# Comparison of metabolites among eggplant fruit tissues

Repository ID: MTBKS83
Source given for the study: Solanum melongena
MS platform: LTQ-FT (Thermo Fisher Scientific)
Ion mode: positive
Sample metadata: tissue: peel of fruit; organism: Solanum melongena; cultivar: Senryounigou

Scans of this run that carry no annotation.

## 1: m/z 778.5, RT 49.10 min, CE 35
707.1 (1000), 595.3 (980), 710.5 (569), 724.9 (560), 761.5 (544), 697.8 (438), 341.7 (436), 343.7 (400), 553.4 (384), 323.4 (354), 518.3 (331), 313.5 (319), 287.2 (280), 270.9 (272), 445.3 (240), 650.9 (217), 262.3 (217), 361.4 (208), 758.5 (204), 455.4 (195), 339.3 (195), 637.6 (175), 357.2 (141), 760.4 (139), 746.2 (117), 517.4 (117), 574.8 (115), 712.7 (72), 635.6 (65), 355.2 (65), 610.4 (65), 312.0 (59), 698.5 (46)

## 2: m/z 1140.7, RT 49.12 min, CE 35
1081.6 (1000), 1082.6 (575), 1121.7 (392), 1122.7 (237), 1083.7 (201), 1123.7 (103), 1084.8 (89), 1053.7 (50), 1010.7 (43), 1011.6 (43), 1111.6 (41), 1054.7 (31), 914.6 (28), 1124.8 (26), 1112.7 (15), 1093.6 (13), 1012.8 (12), 1055.7 (12), 879.5 (10)

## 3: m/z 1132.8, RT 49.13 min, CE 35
1101.5 (1000), 1102.4 (65), 892.5 (37), 665.4 (33), 1043.6 (33)

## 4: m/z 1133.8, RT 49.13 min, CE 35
1101.5 (1000), 1102.5 (480), 1043.6 (19), 1044.4 (15), 1083.9 (15), 665.7 (14), 1103.5 (13)

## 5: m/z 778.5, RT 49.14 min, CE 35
596.4 (1000), 595.6 (699), 760.6 (644), 575.7 (617), 707.4 (342), 430.4 (330), 538.3 (296), 535.5 (276), 687.2 (263), 419.8 (260), 646.3 (251), 637.7 (240), 613.8 (236), 667.5 (236), 590.6 (216), 727.6 (213), 491.5 (201), 559.8 (199), 651.4 (197), 654.9 (195), 720.9 (194), 518.5 (186), 310.3 (183), 318.5 (151), 700.6 (151), 578.2 (148), 742.8 (148), 681.2 (140), 732.7 (125), 312.1 (120), 655.6 (112), 219.2 (109), 357.2 (105), 281.2 (91), 408.5 (90), 713.8 (85)

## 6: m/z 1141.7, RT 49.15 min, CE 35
1081.7 (1000), 1082.7 (659), 1121.7 (395), 1083.7 (265), 1122.7 (265), 1123.6 (103), 1084.7 (90), 1010.6 (54), 1053.7 (40), 1011.7 (36), 1111.6 (28), 1124.8 (25), 1054.6 (25), 880.4 (19), 914.6 (19), 879.3 (17), 1125.5 (17), 1085.6 (15), 1112.8 (14), 915.6 (11), 1012.6 (11), 1038.7 (11)

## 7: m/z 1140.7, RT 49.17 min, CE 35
1081.6 (1000), 1082.7 (466), 1121.7 (332), 1122.7 (223), 1083.6 (190), 1123.6 (91), 1084.7 (69), 1124.6 (39), 1053.6 (38), 1054.6 (32), 1111.6 (32), 1010.5 (32), 914.4 (18), 1012.7 (17), 1011.6 (17), 1112.6 (11)

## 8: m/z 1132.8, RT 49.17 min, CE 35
1101.5 (1000), 1102.5 (63), 1043.6 (44), 665.4 (34), 892.4 (18)

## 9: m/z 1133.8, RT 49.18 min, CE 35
1101.5 (1000), 1102.6 (456), 1043.6 (27), 665.4 (26), 1044.6 (20), 892.4 (17), 1083.6 (17), 1084.7 (15), 666.4 (15)

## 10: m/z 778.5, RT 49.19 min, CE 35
595.9 (1000), 518.4 (959), 651.5 (915), 615.8 (762), 580.8 (602), 746.3 (579), 707.7 (562), 255.8 (545), 760.3 (508), 391.2 (468), 575.6 (357), 742.3 (342), 592.2 (320), 705.2 (318), 727.0 (308), 500.8 (285), 690.4 (277), 473.4 (262), 536.4 (259), 667.7 (259), 700.6 (257), 619.4 (250), 731.8 (245), 507.3 (238), 647.4 (235), 681.6 (202), 417.5 (202), 505.1 (190), 644.3 (174), 357.3 (171), 520.6 (169), 758.0 (168), 325.1 (167), 361.1 (146), 234.1 (143), 646.7 (136)

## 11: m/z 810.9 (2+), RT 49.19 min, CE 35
737.1 (1000), 736.4 (883), 680.5 (718), 679.8 (536), 666.2 (425), 1164.6 (400), 722.7 (231), 788.7 (196), 787.9 (192), 1165.6 (166), 1221.7 (165), 793.1 (140), 1065.6 (116), 737.9 (102), 681.7 (100), 1222.7 (96), 1166.7 (75), 723.7 (74), 995.6 (71), 1066.6 (62), 793.9 (60), 308.3 (58), 994.6 (53), 456.2 (50), 727.6 (44), 728.5 (43), 789.6 (41), 794.5 (33), 612.0 (29), 667.1 (28), 714.6 (28), 1067.5 (28), 1223.8 (26), 791.7 (25), 683.4 (25), 421.2 (24)

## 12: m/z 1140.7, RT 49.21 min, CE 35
1081.6 (1000), 1082.7 (582), 1121.7 (430), 1083.7 (242), 1122.7 (222), 1123.7 (98), 1084.6 (60), 1010.6 (46), 1053.7 (37), 1124.7 (36), 1111.9 (33), 1054.7 (20), 1011.6 (17), 1077.8 (16), 1112.9 (14), 914.7 (13), 915.6 (11), 879.5 (11), 1012.8 (11)

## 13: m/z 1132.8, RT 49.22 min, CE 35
1101.5 (1000), 1102.5 (57), 1043.3 (44), 1083.6 (33), 665.2 (22), 892.4 (14)

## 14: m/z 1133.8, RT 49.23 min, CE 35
1101.5 (1000), 1102.5 (437), 665.4 (22), 1083.6 (21), 1043.6 (19), 666.5 (11), 1044.3 (11), 1103.6 (11)

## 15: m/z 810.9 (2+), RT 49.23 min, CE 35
736.7 (1000), 680.1 (576), 737.6 (242), 1164.5 (186), 681.1 (162), 1221.7 (122), 1165.5 (114), 665.9 (112), 666.7 (105), 787.9 (98), 1065.5 (97), 722.5 (83), 788.8 (82), 994.6 (65), 723.3 (62), 792.8 (60), 1222.6 (58), 793.7 (57), 738.5 (39), 1066.4 (36), 1359.8 (30), 727.5 (29), 794.5 (28), 789.8 (27), 456.4 (26), 728.1 (25), 1223.6 (25), 612.3 (24), 308.3 (22), 1358.6 (21), 995.3 (20), 1067.6 (20), 780.2 (20), 1166.6 (18), 671.4 (18), 555.4 (16)

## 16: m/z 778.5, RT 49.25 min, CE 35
595.5 (1000), 675.7 (702), 667.8 (455), 745.7 (447), 707.4 (382), 518.6 (336), 719.5 (333), 729.6 (315), 761.5 (303), 596.5 (255), 763.5 (224), 657.4 (221), 743.9 (221), 355.3 (218), 391.2 (213), 624.1 (201), 760.2 (200), 335.9 (195), 742.2 (187), 453.2 (183), 601.3 (167), 428.8 (164), 727.7 (158), 454.7 (153), 664.7 (151), 317.4 (144), 451.7 (133), 308.2 (133), 341.0 (130), 711.4 (125), 651.6 (118), 500.3 (114), 259.6 (108), 549.1 (104), 616.2 (104), 759.5 (96)

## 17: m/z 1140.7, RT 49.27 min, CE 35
1081.6 (1000), 1082.6 (537), 1121.7 (410), 1122.7 (260), 1083.7 (242), 1081.0 (77), 1123.6 (73), 1084.8 (62), 1010.6 (46), 1111.5 (43), 1053.6 (30), 1054.7 (29), 1011.7 (18), 1012.6 (16), 1124.7 (15), 879.5 (13), 1112.5 (13), 915.6 (13), 1077.7 (12), 1055.8 (11), 914.6 (10)

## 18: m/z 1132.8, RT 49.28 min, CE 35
1101.5 (1000), 1043.4 (37), 1102.5 (34), 665.7 (23), 1083.6 (13)

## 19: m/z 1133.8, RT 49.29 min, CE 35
1101.5 (1000), 1102.6 (411), 892.4 (18), 1043.6 (17), 1083.3 (13), 665.5 (11), 1084.9 (11)

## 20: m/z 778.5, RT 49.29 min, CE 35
595.5 (1000), 548.7 (720), 711.4 (507), 759.4 (448), 356.3 (433), 762.4 (421), 500.4 (416), 440.6 (406), 535.6 (392), 347.2 (389), 698.3 (382), 367.1 (368), 777.0 (347), 673.2 (347), 726.4 (336), 693.3 (318), 376.3 (317), 634.6 (316), 573.6 (297), 722.6 (263), 681.9 (259), 610.3 (259), 657.3 (259), 427.4 (256), 637.0 (240), 586.4 (236), 571.3 (220), 520.8 (203), 652.9 (191), 575.8 (191), 736.1 (186), 614.5 (186), 518.4 (180), 741.8 (179), 515.4 (178), 596.6 (169)

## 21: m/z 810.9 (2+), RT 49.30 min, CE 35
736.7 (1000), 680.1 (585), 737.5 (270), 666.0 (221), 1164.7 (205), 722.7 (172), 788.2 (171), 1165.6 (107), 1065.6 (100), 681.1 (89), 1221.6 (78), 727.5 (67), 1066.7 (62), 994.5 (60), 1166.6 (56), 1222.7 (55), 793.6 (49), 793.0 (49), 667.0 (45), 789.2 (44), 308.2 (43), 679.3 (26), 723.6 (25), 609.5 (24), 456.4 (24), 728.6 (22), 738.6 (21), 1067.6 (21), 780.3 (20), 538.4 (20), 794.7 (19), 1223.6 (19), 996.7 (17), 421.3 (17), 714.7 (17), 626.5 (16)

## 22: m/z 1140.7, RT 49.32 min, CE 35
1081.6 (1000), 1082.7 (649), 1121.6 (372), 1122.6 (252), 1083.7 (207), 1123.7 (103), 1084.7 (61), 1010.6 (43), 1053.7 (30), 1111.5 (27), 1011.7 (26), 1054.7 (25), 1124.7 (24), 879.4 (23), 914.5 (20), 1012.7 (17), 1112.6 (14)

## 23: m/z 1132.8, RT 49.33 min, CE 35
1101.5 (1000), 1102.6 (38), 1043.2 (26), 665.5 (21), 1083.6 (18), 892.2 (18)

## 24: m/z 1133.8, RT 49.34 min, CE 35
1101.4 (1000), 1102.5 (452), 1044.5 (28), 1043.5 (20), 665.4 (16), 892.5 (12), 1084.6 (12)

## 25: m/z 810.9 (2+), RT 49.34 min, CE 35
680.1 (1000), 737.1 (873), 736.4 (788), 1164.5 (335), 1165.6 (191), 1065.5 (149), 665.9 (148), 788.6 (141), 722.3 (137), 1221.7 (128), 666.5 (124), 723.1 (118), 787.9 (110), 727.7 (105), 681.3 (94), 1066.5 (86), 1222.7 (80), 793.0 (76), 794.0 (72), 994.6 (70), 308.2 (52), 738.2 (51), 671.8 (51), 538.4 (46), 1166.7 (41), 555.3 (40), 658.0 (35), 1167.8 (35), 995.6 (34), 780.7 (28), 728.5 (26), 456.2 (24), 1067.5 (24), 439.3 (24), 1136.9 (24), 399.5 (20)

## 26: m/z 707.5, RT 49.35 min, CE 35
595.5 (1000), 596.6 (194), 317.4 (39), 539.5 (33), 613.6 (25), 577.6 (22), 578.6 (18), 689.6 (16), 335.3 (14), 576.9 (12), 658.5 (11), 670.8 (11)

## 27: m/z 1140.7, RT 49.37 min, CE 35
1081.7 (1000), 1082.7 (523), 1121.7 (370), 1083.7 (261), 1122.7 (188), 1123.7 (86), 1084.8 (70), 1010.6 (50), 1053.7 (39), 1011.6 (27), 1124.7 (24), 1112.7 (23), 879.6 (22), 1111.8 (19), 1054.7 (19), 914.6 (13), 1055.8 (12)

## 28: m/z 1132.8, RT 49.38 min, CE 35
1101.5 (1000), 1102.6 (55), 1043.5 (38), 665.4 (29), 892.5 (19), 1083.7 (17)

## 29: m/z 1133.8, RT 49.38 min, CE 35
1101.5 (1000), 1102.5 (534), 1044.1 (19), 666.3 (17), 1083.7 (13), 1084.6 (12), 665.5 (11)

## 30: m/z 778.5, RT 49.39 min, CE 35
595.5 (1000), 726.9 (859), 467.2 (724), 500.5 (510), 759.8 (471), 453.3 (442), 637.3 (416), 577.7 (404), 708.1 (396), 698.9 (395), 740.4 (384), 572.5 (379), 537.5 (375), 533.2 (371), 760.5 (342), 685.3 (337), 731.7 (337), 553.2 (300), 648.0 (298), 663.5 (271), 606.6 (271), 743.9 (238), 646.7 (238), 652.5 (236), 596.4 (213), 638.3 (179), 697.2 (177), 728.5 (171), 501.3 (160), 236.0 (158), 428.9 (156), 729.1 (136), 717.3 (131), 511.0 (113), 670.3 (85), 741.7 (67)

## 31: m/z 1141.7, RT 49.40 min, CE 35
1081.6 (1000), 1082.7 (659), 1121.7 (416), 1122.7 (270), 1083.7 (224), 1123.7 (107), 1084.7 (73), 1010.6 (37), 1111.5 (35), 1054.7 (32), 1053.6 (31), 1124.7 (28), 1011.6 (21), 1112.6 (19), 1012.6 (15), 1077.9 (15), 1085.7 (14)

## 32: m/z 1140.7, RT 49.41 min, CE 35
1081.6 (1000), 1082.7 (595), 1121.7 (323), 1083.7 (213), 1122.7 (208), 1123.7 (91), 1084.8 (66), 1010.6 (44), 1053.7 (40), 1111.6 (30), 1054.7 (24), 1011.6 (24), 1124.6 (24), 879.7 (18), 914.7 (18), 1112.6 (17), 880.7 (14), 1077.7 (14)

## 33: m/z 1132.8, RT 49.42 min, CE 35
1101.5 (1000), 1043.6 (53), 1102.7 (41), 665.4 (32), 1083.6 (12)

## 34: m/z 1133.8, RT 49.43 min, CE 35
1101.5 (1000), 1102.5 (487), 1044.4 (24), 1043.5 (20), 892.4 (12), 665.3 (10)

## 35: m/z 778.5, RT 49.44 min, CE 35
555.6 (1000), 595.6 (816), 500.5 (478), 418.8 (414), 759.7 (400), 581.5 (393), 725.8 (355), 707.4 (344), 376.8 (342), 440.3 (319), 233.3 (305), 615.7 (287), 622.7 (279), 658.4 (275), 261.5 (265), 629.1 (241), 471.2 (232), 512.5 (222), 653.7 (222), 549.4 (220), 760.5 (202), 453.5 (201), 436.3 (179), 517.7 (173), 633.4 (173), 481.2 (167), 429.5 (152), 660.4 (151), 319.5 (122), 651.4 (112), 691.8 (98), 713.7 (98), 501.1 (97), 349.5 (91), 317.1 (89), 596.4 (85)

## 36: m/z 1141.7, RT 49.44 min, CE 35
1081.7 (1000), 1082.7 (562), 1121.7 (332), 1122.7 (236), 1083.7 (224), 1123.7 (81), 1084.6 (66), 1010.5 (43), 1053.6 (29), 1011.7 (25), 1111.7 (22), 1112.8 (22), 1124.7 (20), 1085.7 (16), 1054.6 (16), 914.5 (11), 915.7 (11), 1055.8 (10)

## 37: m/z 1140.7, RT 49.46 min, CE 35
1081.6 (1000), 1082.7 (588), 1121.7 (397), 1122.6 (241), 1083.7 (229), 1123.6 (79), 1084.8 (55), 1053.7 (43), 1010.6 (34), 1111.7 (30), 1054.7 (29), 1011.7 (28), 1124.7 (28), 1112.7 (20), 915.6 (18), 1012.7 (15), 1055.7 (12), 879.4 (12), 927.3 (11), 1113.6 (11)

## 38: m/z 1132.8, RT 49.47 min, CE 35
1101.5 (1000), 1102.4 (52), 1043.3 (43), 665.3 (28), 892.4 (19), 1083.6 (12)

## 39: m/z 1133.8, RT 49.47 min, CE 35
1101.5 (1000), 1102.6 (597), 1043.5 (34), 665.3 (34), 1044.7 (32), 892.4 (17), 666.5 (14), 1083.7 (12)

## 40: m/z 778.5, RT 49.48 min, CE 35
596.6 (1000), 595.7 (945), 729.1 (610), 573.6 (566), 307.8 (500), 501.5 (482), 732.8 (456), 761.1 (444), 615.6 (426), 537.7 (371), 760.5 (327), 360.3 (323), 525.3 (321), 578.7 (306), 759.6 (292), 570.7 (266), 312.3 (260), 741.8 (239), 761.8 (224), 645.2 (223), 230.2 (219), 559.2 (207), 652.2 (205), 409.3 (204), 375.8 (177), 318.9 (162), 743.3 (158), 292.4 (156), 740.6 (135), 633.5 (106), 481.1 (100), 342.9 (92), 520.1 (82), 454.3 (80), 719.4 (80), 667.3 (80)
